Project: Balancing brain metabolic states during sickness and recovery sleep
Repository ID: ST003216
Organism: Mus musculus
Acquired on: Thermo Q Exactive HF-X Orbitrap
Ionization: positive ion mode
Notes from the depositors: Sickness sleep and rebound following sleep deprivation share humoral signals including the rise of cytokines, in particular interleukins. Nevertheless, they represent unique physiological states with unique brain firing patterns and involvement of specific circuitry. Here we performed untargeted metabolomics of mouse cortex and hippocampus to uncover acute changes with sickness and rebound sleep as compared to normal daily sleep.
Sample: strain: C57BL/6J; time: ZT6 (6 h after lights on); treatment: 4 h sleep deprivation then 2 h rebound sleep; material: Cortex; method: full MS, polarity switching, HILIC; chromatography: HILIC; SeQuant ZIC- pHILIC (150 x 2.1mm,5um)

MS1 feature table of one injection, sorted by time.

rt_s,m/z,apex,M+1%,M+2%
1115,704.8624,2.1e6,-,-
1115,176.9738,1.4e6,5,-
1115,352.9476,3.5e5,-,-
1116,176.9761,6.7e5,11,-
1117,176.9896,6.0e5,-,-
1117,212.1191,3.9e5,-,-
1119,176.9772,3.0e5,-,-
1119,196.0802,2.7e5,-,-
1120,176.9666,7.9e5,-,-
1122,124.0968,2.8e6,-,-
1124,104.0706,4.6e6,-,-
1124,212.0895,5.4e5,-,-
1124,352.9246,3.7e5,-,-
1125,374.9047,5.3e5,-,-
1126,113.0597,3.6e5,-,-
1127,114.0662,2.3e6,-,-
1127,235.9663,1.6e6,-,-
1127,394.8910,8.3e5,-,-
1128,98.9841,1.1e6,-,-
1128,904.7845,2.8e5,-,-
1129,552.8567,1.5e6,-,-
1129,176.9671,8.0e5,-,-
1129,88.2322,4.4e5,-,-
1129,97.0648,3.4e5,-,-
1129,88.2331,3.2e5,-,-
1129,160.1332,2.7e5,-,-
1129,99.0804,2.4e5,-,-
1131,259.9662,6.9e5,-,-
1131,728.8229,6.4e5,-,-
1131,212.0900,4.2e5,-,-
1131,213.0947,3.9e5,-,-
1131,529.9023,3.6e5,-,-
1132,257.9775,4.5e5,-,-
1132,212.0689,3.6e5,-,-
1133,158.9607,2.6e6,-,-
1133,393.9195,4.5e5,-,-
1133,352.9478,3.1e5,-,-
1133,392.9146,3.0e5,-,-
1133,236.9502,2.7e5,-,-
1133,352.9870,2.4e5,-,-
1134,376.8928,1.2e6,-,-
1134,239.9669,3.2e5,-,-
1134,726.8309,2.6e5,-,-
1135,122.0811,2.4e6,-,-
1135,176.9526,6.0e5,-,-
1135,212.0707,4.1e5,-,-
1135,195.0878,3.9e5,-,-
1136,239.1388,2.9e6,-,-
1136,176.9669,5.7e5,-,-
1136,212.1202,3.8e5,-,-
1137,176.9675,5.2e5,-,-
1137,212.0902,4.2e5,-,-
1138,176.9900,5.1e5,-,-
1142,111.0804,4.5e5,-,-
1143,253.9643,3.5e5,-,-
1143,574.8388,2.8e5,-,-
1144,398.8747,3.0e5,-,-
1145,124.0968,2.3e6,-,-
1145,236.9378,4.7e5,-,-
1146,104.0705,4.3e6,-,-
1148,396.8986,4.6e5,-,-
1148,123.0403,4.4e5,-,-
1148,119.0395,4.2e5,-,-
1150,143.0396,4.9e5,-,-
1152,416.8727,2.6e5,-,-
1152,365.2067,2.4e5,-,-
1153,122.0811,2.6e6,-,-
1153,223.0635,1.4e6,5,10
1153,254.9483,6.9e5,-,-
1153,234.1851,6.9e5,15,-
1153,236.9088,3.0e5,-,-
1153,374.8941,2.8e5,-,-
1154,276.1956,5.7e6,17,-
1154,228.1957,1.3e6,12,-
1154,161.0961,8.3e5,-,-
1154,220.9350,7.2e5,-,-
1154,201.1484,4.5e5,-,-
1154,310.2008,2.7e5,-,-
1154,272.2581,2.5e5,-,-
1156,275.1751,3.9e5,-,-
1156,229.1797,2.9e5,-,-
1156,271.9747,2.9e5,-,-
1157,228.2321,4.9e5,-,-
1158,327.2526,3.9e6,17,-
1158,488.3941,3.6e6,26,4
1158,224.2008,6.9e5,14,-
1158,419.3150,4.7e5,36,-
1159,355.2839,4.7e6,19,3
1159,132.1019,2.9e6,-,-
1159,663.4530,1.5e6,47,11
1159,680.4794,4.5e5,35,-
1159,220.1331,3.9e5,-,-
1159,521.3807,3.0e5,-,-
1159,447.3463,2.9e5,-,-
1159,205.1587,2.8e5,-,-
1159,321.3147,2.6e5,-,-
1159,537.3547,2.5e5,-,-
1159,166.0863,2.4e5,-,-
1160,544.4567,5.1e6,28,5
1160,383.3151,1.3e6,20,-
